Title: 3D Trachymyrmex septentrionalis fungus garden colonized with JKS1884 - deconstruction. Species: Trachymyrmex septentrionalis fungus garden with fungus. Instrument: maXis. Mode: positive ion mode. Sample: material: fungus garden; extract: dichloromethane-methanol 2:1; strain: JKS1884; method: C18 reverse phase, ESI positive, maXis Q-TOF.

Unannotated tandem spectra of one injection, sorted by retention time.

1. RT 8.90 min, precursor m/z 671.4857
583.3992: 1000; 431.2756: 708; 542.3917: 472; 671.4835: 449; 445.2900: 307; 335.2174: 290; 584.4048: 265; 209.1141: 264; 223.1325: 262; 303.2307: 242; 487.3416: 236; 391.2416: 222; 359.2568: 216; 531.3710: 202

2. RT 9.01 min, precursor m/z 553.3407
497.2773: 1000; 550.5922: 556; 498.2813: 332; 441.2151: 213; 551.6076: 210; 267.2696: 108; 296.3297: 93; 442.2190: 50; 499.2854: 47; 534.5975: 39; 284.3275: 39; 300.3250: 35; 109.1049: 32; 356.3905: 28

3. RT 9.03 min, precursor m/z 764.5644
764.5646: 1000; 184.0724: 160; 498.3870: 150; 236.1489: 146; 762.6137: 131; 761.6144: 113; 500.3853: 94; 576.5092: 91; 760.6004: 85; 499.3769: 72; 577.5162: 70; 734.5851: 67; 480.3716: 67; 512.3646: 65

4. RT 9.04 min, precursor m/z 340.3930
340.3917: 1000; 338.3406: 953; 282.3126: 259; 320.3286: 177; 270.2797: 65; 321.3313: 52; 110.0953: 44; 95.0844: 34; 283.3250: 33; 107.0848: 30; 123.1190: 27; 177.1611: 27; 256.2667: 21; 114.0915: 21

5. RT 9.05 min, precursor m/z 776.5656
776.5642: 1000; 496.3225: 9; 184.0729: 5; 614.5136: 5

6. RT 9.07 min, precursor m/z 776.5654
776.5659: 1000; 496.3267: 13; 184.0710: 9; 758.5458: 7; 346.2746: 6

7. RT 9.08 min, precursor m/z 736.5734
474.3804: 1000; 276.2675: 794; 236.1483: 701; 734.5949: 470; 280.2616: 272; 475.3771: 250; 456.3688: 226; 376.3232: 154; 510.5053: 146; 259.2399: 143; 538.5054: 138; 498.3751: 137; 499.3762: 136; 539.4999: 136

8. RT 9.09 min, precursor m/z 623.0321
540.0060: 1000; 623.0327: 929; 477.9894: 379; 558.0161: 367; 393.9686: 271; 475.9930: 231; 455.9875: 195; 415.9704: 180; 620.7053: 141; 413.9759: 140; 331.9542: 133; 541.0069: 126; 351.9578: 113; 289.9424: 79

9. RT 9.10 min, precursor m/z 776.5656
776.5643: 1000; 184.0725: 112; 355.0696: 55; 299.0630: 46; 706.6267: 45; 774.8780: 31; 346.2685: 28; 300.0662: 26; 357.0699: 25; 167.0613: 25; 773.5991: 25; 774.5461: 24; 301.2151: 23; 267.1584: 22

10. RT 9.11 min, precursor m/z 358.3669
284.3309: 1000; 282.3129: 543; 285.3364: 179; 356.4112: 163; 355.4133: 78; 283.3137: 58; 212.2385: 36; 226.2552: 29; 286.3326: 29; 310.3469: 25; 170.1902: 22

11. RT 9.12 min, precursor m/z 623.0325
623.0315: 1000; 540.0057: 963; 477.9895: 373; 558.0146: 321; 620.7055: 246; 475.9940: 239; 393.9686: 205; 455.9869: 183; 415.9721: 133; 413.9769: 127; 541.0082: 126; 331.9517: 96; 457.9848: 65; 289.9426: 65

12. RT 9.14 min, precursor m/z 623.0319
623.0316: 1000; 540.0074: 948; 477.9895: 365; 620.7057: 301; 558.0164: 280; 475.9926: 232; 393.9712: 201; 413.9769: 189; 455.9881: 157; 415.9710: 144; 541.0098: 134; 331.9515: 123; 351.9583: 81; 289.9422: 77

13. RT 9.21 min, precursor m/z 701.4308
701.4292: 1000; 603.5244: 10; 123.1180: 10; 600.5202: 9; 563.5018: 8; 699.4070: 8; 699.5839: 8; 409.3235: 7; 109.1023: 6; 277.2704: 6; 339.2862: 6; 699.5299: 6; 282.2759: 6; 97.1042: 6

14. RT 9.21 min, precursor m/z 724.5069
623.3811: 1000; 567.3191: 667; 511.2582: 657; 605.3735: 655; 679.4435: 597; 661.4376: 595; 624.3895: 504; 568.3300: 461; 549.3094: 458; 680.4545: 402; 495.2642: 327; 493.2470: 294; 606.3797: 263; 439.1975: 248

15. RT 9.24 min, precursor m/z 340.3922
338.3403: 1000; 340.3927: 886; 111.0825: 46; 320.3300: 41; 338.2984: 39; 321.3254: 29; 189.1218: 29; 197.0797: 28; 197.1266: 28; 125.0930: 26; 200.1994: 24; 266.2836: 24; 111.1223: 23; 238.1693: 22

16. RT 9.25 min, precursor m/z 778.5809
778.5804: 1000; 184.0741: 17; 496.3235: 10

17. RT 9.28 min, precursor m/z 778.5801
778.5798: 1000; 184.0756: 21; 496.3195: 9; 707.6379: 8; 348.2870: 7; 706.6454: 6; 776.5721: 5

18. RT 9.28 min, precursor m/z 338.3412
338.3398: 1000; 320.3332: 84; 97.0721: 82; 95.0883: 75; 322.3416: 70; 121.1032: 65; 188.0801: 50; 111.0873: 47; 123.1063: 41; 268.3106: 36; 135.1136: 36; 256.2598: 36; 107.0867: 35; 127.0741: 35

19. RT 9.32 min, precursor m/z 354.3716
354.3710: 1000; 352.3548: 19; 312.3611: 12; 256.2586: 6; 228.2294: 5

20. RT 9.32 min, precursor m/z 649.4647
649.4658: 1000; 213.0762: 526; 647.4529: 343; 535.3236: 167; 589.4431: 146; 537.3332: 121; 477.3185: 114; 195.0668: 98; 167.0692: 67; 590.4404: 58; 214.0829: 57; 536.3236: 52; 423.2020: 46; 149.0629: 45

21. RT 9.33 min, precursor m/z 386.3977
284.3293: 1000; 300.3247: 911; 282.3139: 907; 368.3842: 239; 301.3265: 187; 283.3199: 180; 285.3324: 166; 386.3935: 79; 338.3790: 48; 383.4074: 45; 384.4290: 39; 286.3290: 36; 369.3925: 33; 296.2891: 32

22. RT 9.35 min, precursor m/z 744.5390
744.5358: 1000; 308.1480: 253; 684.5189: 235; 572.3929: 178; 685.5220: 135; 632.4097: 92; 742.5243: 92; 264.2681: 88; 234.1453: 83; 603.5284: 83; 290.1383: 72; 460.2651: 65; 244.1342: 65; 280.1500: 55

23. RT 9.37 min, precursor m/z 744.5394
744.5416: 1000; 684.5206: 255; 251.0917: 207; 264.2690: 168; 308.1478: 144; 632.4117: 90; 572.3905: 84; 742.5322: 76; 309.1510: 76; 280.1555: 70; 252.2702: 62; 685.5161: 61; 603.5331: 57; 460.2766: 56

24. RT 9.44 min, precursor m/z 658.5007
658.4993: 1000; 546.3764: 270; 656.4846: 242; 434.2530: 119; 544.3610: 116; 547.3794: 86; 432.2326: 57; 545.3600: 42; 548.3817: 27; 655.4948: 27; 433.2368: 23; 416.2369: 22; 435.2470: 20; 383.3436: 19

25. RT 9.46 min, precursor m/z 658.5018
658.5017: 1000; 546.3765: 263; 547.3778: 83; 434.2516: 76; 656.4902: 56; 548.3827: 34; 435.2563: 28; 416.2415: 27; 544.3544: 19; 304.1222: 13; 301.2913: 12; 347.1664: 11; 225.0792: 11; 655.5063: 11

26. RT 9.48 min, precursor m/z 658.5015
658.5016: 1000; 546.3776: 278; 434.2499: 129; 547.3784: 113; 656.4800: 41; 416.2380: 32; 225.0765: 29; 544.3593: 27; 548.3790: 21; 435.2556: 18; 436.2505: 17; 123.1168: 14; 304.1188: 14; 549.3403: 13

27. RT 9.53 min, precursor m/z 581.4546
578.6243: 1000; 579.6268: 567; 301.2146: 460; 300.3229: 140; 578.5331: 136; 302.2152: 95; 282.2810: 93; 301.3350: 92; 303.2329: 80; 121.1038: 75; 562.6279: 75; 579.4858: 73; 300.2844: 71; 579.5212: 70

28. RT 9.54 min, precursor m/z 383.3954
282.3158: 1000; 383.3995: 292; 283.3167: 233; 340.3911: 197; 340.3571: 174; 322.3451: 117; 381.4237: 113; 341.3592: 83; 312.3234: 72; 313.3283: 65; 380.4252: 54; 284.3253: 48; 296.3245: 42; 115.0754: 41

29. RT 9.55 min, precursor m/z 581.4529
578.6216: 1000; 579.6252: 638; 301.2141: 636; 300.3241: 292; 300.2909: 211; 282.2780: 208; 564.5338: 192; 303.2260: 157; 264.2668: 109; 546.5172: 85; 280.2318: 78; 579.3986: 70; 356.3846: 68; 304.2276: 62

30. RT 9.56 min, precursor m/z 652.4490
495.2665: 1000; 551.3317: 407; 439.2018: 404; 496.2690: 277; 607.3936: 206; 552.3331: 182; 440.2050: 118; 383.1384: 115; 608.3948: 82; 649.7390: 69; 497.2734: 68; 648.7430: 47; 460.2937: 42; 553.3337: 38

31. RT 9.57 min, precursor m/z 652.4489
495.2645: 1000; 551.3274: 650; 439.2014: 438; 496.2703: 244; 607.3995: 241; 552.3339: 207; 383.1420: 118; 649.7330: 117; 608.3923: 96; 440.2015: 92; 648.7330: 85; 497.2675: 52; 609.4048: 46; 650.7598: 42

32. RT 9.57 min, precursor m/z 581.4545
578.6244: 1000; 579.6218: 751; 301.2112: 378; 300.3239: 292; 300.2914: 202; 264.2755: 196; 303.2261: 172; 282.2775: 169; 283.2869: 152; 581.4504: 136; 265.2738: 122; 564.5338: 122; 302.2192: 120; 279.2289: 119

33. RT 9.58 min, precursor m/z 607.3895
495.2586: 1000; 439.2036: 906; 551.3275: 361; 383.1390: 300; 496.2753: 293; 605.6454: 211; 590.6651: 202; 285.3367: 200; 604.6362: 186; 605.4279: 179; 604.6900: 174; 324.2033: 171; 384.1405: 151; 352.3917: 140

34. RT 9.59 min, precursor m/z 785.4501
785.4511: 1000; 184.0727: 90; 207.9978: 32; 740.4219: 14; 782.5609: 12; 781.5421: 12; 739.4269: 12; 782.4984: 10; 185.0714: 10; 339.2262: 9; 433.3163: 9; 184.0484: 9; 101.0705: 8; 313.0103: 8

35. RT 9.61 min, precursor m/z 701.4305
701.4293: 1000; 601.5203: 14; 563.4970: 13; 247.2375: 11; 276.2618: 9; 339.2803: 7; 569.3186: 7; 603.5418: 7; 564.5034: 6; 245.2166: 6; 300.3350: 5; 319.2261: 5; 631.4738: 5; 209.1177: 5

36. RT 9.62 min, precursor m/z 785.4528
785.4515: 1000; 184.0725: 127; 739.4250: 30; 219.1753: 18; 614.5023: 14; 185.0725: 11; 208.0051: 10; 740.4306: 10; 741.4341: 10; 101.0735: 9; 783.5824: 8; 615.5005: 8; 373.2396: 8; 445.3102: 8

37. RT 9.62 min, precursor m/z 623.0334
623.0311: 1000; 540.0049: 916; 620.7031: 619; 477.9877: 388; 475.9950: 266; 558.0165: 252; 413.9765: 176; 393.9712: 174; 455.9888: 149; 331.9530: 147; 415.9709: 128; 395.9628: 104; 541.0101: 100; 351.9589: 76

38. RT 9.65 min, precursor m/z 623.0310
540.0049: 1000; 623.0303: 886; 477.9871: 427; 620.7113: 322; 558.0132: 292; 475.9926: 217; 393.9694: 189; 455.9875: 163; 413.9757: 143; 331.9555: 135; 415.9729: 131; 541.0093: 115; 289.9435: 92; 287.9503: 72

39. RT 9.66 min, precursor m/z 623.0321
540.0053: 1000; 623.0305: 903; 477.9886: 454; 558.0140: 310; 393.9688: 235; 475.9935: 188; 415.9713: 174; 413.9760: 169; 455.9897: 163; 331.9515: 156; 620.7059: 156; 457.9839: 85; 541.0043: 76; 289.9454: 74

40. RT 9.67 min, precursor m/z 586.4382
474.3111: 1000; 418.2493: 416; 530.3749: 323; 475.3130: 313; 362.1866: 163; 531.3795: 141; 419.2533: 100; 586.4348: 90; 476.3167: 48; 306.1254: 34; 420.2580: 26; 282.1621: 23; 363.1917: 22; 532.3786: 21

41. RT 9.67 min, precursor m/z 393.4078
310.3440: 1000; 354.3748: 302; 354.3455: 99; 391.3722: 82; 95.0887: 60; 185.1349: 59; 391.2414: 55; 263.1052: 52; 137.1321: 50; 140.1014: 48; 149.0177: 48; 157.0965: 48; 340.3536: 47; 296.3126: 45

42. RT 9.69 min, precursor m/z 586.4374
474.3114: 1000; 418.2485: 402; 530.3734: 337; 475.3143: 318; 362.1864: 150; 531.3787: 119; 419.2517: 113; 586.4380: 77; 306.1237: 41; 476.3202: 34; 363.1904: 30; 282.1611: 24; 324.2094: 23; 342.2190: 22

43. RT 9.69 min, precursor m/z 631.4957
474.3117: 1000; 530.3751: 722; 586.4377: 383; 475.3148: 314; 531.3770: 263; 418.2479: 251; 587.4410: 149; 362.1880: 58; 476.3192: 54; 419.2525: 49; 588.4437: 36; 532.3868: 29; 324.2041: 23

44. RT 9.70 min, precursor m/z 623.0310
623.0331: 1000; 540.0034: 883; 620.7061: 677; 477.9858: 437; 558.0127: 349; 393.9698: 273; 475.9942: 263; 455.9862: 242; 331.9531: 160; 415.9744: 152; 541.0074: 137; 289.9419: 90; 351.9545: 89; 413.9768: 84

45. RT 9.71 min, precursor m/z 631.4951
474.3154: 1000; 530.3762: 523; 586.4319: 375; 531.3768: 243; 475.3103: 184; 419.2595: 152; 587.4385: 121; 418.2498: 119; 324.2125: 82; 588.4315: 81; 532.3640: 69; 342.2186: 53; 362.1794: 53; 629.5125: 49

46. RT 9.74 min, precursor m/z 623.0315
540.0071: 1000; 623.0312: 975; 620.7081: 558; 477.9902: 439; 558.0142: 361; 393.9690: 317; 475.9917: 288; 455.9871: 274; 415.9720: 225; 331.9526: 161; 351.9637: 161; 541.0021: 140; 413.9757: 110; 300.3206: 99

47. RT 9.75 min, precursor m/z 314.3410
282.3159: 1000; 283.3199: 170; 226.2553: 155; 314.3420: 103; 170.1884: 65; 284.3260: 42; 254.2880: 40; 212.2362: 37; 227.2557: 37; 268.2985: 35; 244.2656: 34; 156.1717: 33; 228.2637: 29; 198.2221: 27

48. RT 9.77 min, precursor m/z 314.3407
282.3144: 1000; 283.3173: 197; 226.2534: 145; 314.3392: 102; 198.2208: 63; 244.2621: 59; 184.2068: 59; 254.2816: 49; 156.1771: 48; 227.2538: 46; 170.1932: 43; 268.3009: 41; 100.1146: 37; 114.1297: 29

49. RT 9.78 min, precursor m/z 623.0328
540.0058: 1000; 623.0314: 919; 620.7056: 584; 477.9886: 369; 558.0148: 318; 393.9715: 238; 455.9846: 221; 475.9953: 216; 413.9751: 151; 300.3239: 139; 331.9532: 131; 541.0018: 125; 415.9712: 102; 351.9621: 81

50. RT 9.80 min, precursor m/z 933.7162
845.6245: 1000; 933.7166: 869; 846.6346: 652; 916.7111: 376; 915.6984: 375; 335.2179: 298; 793.6006: 263; 764.5906: 240; 847.6396: 218; 680.5109: 209; 763.5894: 196; 681.5066: 182; 635.4672: 171; 317.2127: 167

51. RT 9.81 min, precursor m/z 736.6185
474.3774: 1000; 377.3218: 526; 236.1481: 476; 511.2544: 423; 734.5901: 381; 475.3808: 377; 623.3843: 346; 567.3325: 339; 498.3732: 335; 144.0995: 260; 456.3629: 247; 500.3978: 242; 496.3614: 240; 150.1429: 236

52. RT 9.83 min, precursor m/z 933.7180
845.6265: 1000; 933.7219: 740; 846.6273: 674; 915.7061: 543; 916.6976: 292; 335.2207: 279; 680.5012: 258; 793.5942: 251; 847.6358: 218; 485.3510: 199; 764.5919: 190; 635.4630: 159; 621.4806: 150; 681.5030: 141

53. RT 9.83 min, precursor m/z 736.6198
474.3853: 1000; 236.1468: 661; 377.3201: 513; 734.6000: 392; 393.3159: 283; 498.3744: 225; 480.3607: 183; 475.3763: 160; 500.3875: 130; 394.3184: 113; 378.3229: 109; 456.3736: 105; 496.3799: 102; 179.1909: 98

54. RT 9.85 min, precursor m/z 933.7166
845.6240: 1000; 933.7145: 676; 846.6277: 662; 915.7066: 437; 916.7057: 273; 653.4758: 250; 335.2219: 182; 931.2201: 181; 930.2238: 167; 485.3629: 166; 680.4892: 164; 317.2082: 152; 764.5908: 152; 847.6232: 141

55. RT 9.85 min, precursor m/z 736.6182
736.6154: 1000; 474.3782: 690; 236.1483: 537; 475.3757: 219; 498.3763: 211; 393.3152: 183; 377.3270: 177; 500.4024: 166; 734.5873: 108; 237.1548: 106; 499.3762: 102; 144.1017: 78; 480.3652: 78; 145.0591: 69

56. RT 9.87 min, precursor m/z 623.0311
540.0054: 1000; 623.0334: 932; 620.7045: 640; 477.9864: 422; 558.0156: 341; 455.9885: 210; 393.9678: 195; 475.9931: 153; 413.9760: 140; 331.9528: 134; 541.0075: 112; 415.9705: 106; 204.9735: 92; 300.3207: 83

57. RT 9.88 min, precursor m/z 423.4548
352.3582: 1000; 336.3560: 938; 198.2203: 837; 200.2032: 837; 100.0801: 794; 370.3713: 750; 314.3018: 744; 144.1757: 731; 354.3692: 687; 338.3749: 663; 284.2886: 581; 267.2666: 575; 324.3644: 575; 364.3824: 562

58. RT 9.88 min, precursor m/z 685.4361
685.4334: 1000; 629.3771: 150; 307.2638: 90; 577.3682: 63; 241.0724: 47; 616.5198: 42; 573.2883: 41; 630.3780: 40; 497.2691: 38; 575.3071: 36; 101.0745: 30; 574.2915: 29; 683.5856: 29; 375.3016: 28

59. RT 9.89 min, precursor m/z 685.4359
685.4346: 1000; 629.3724: 140; 630.3681: 107; 307.2620: 69; 423.1977: 54; 197.0815: 39; 497.2939: 39; 573.3163: 38; 241.0761: 38; 616.5219: 38; 577.3710: 32; 283.2783: 23; 319.1829: 22; 101.0683: 22

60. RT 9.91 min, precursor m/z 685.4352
685.4351: 1000; 616.5286: 268; 629.3700: 197; 617.5275: 176; 630.3743: 78; 423.2078: 62; 573.2970: 53; 497.2855: 42; 574.3187: 39; 169.0488: 35; 308.2660: 32; 577.3694: 26; 242.0792: 26; 631.3824: 25
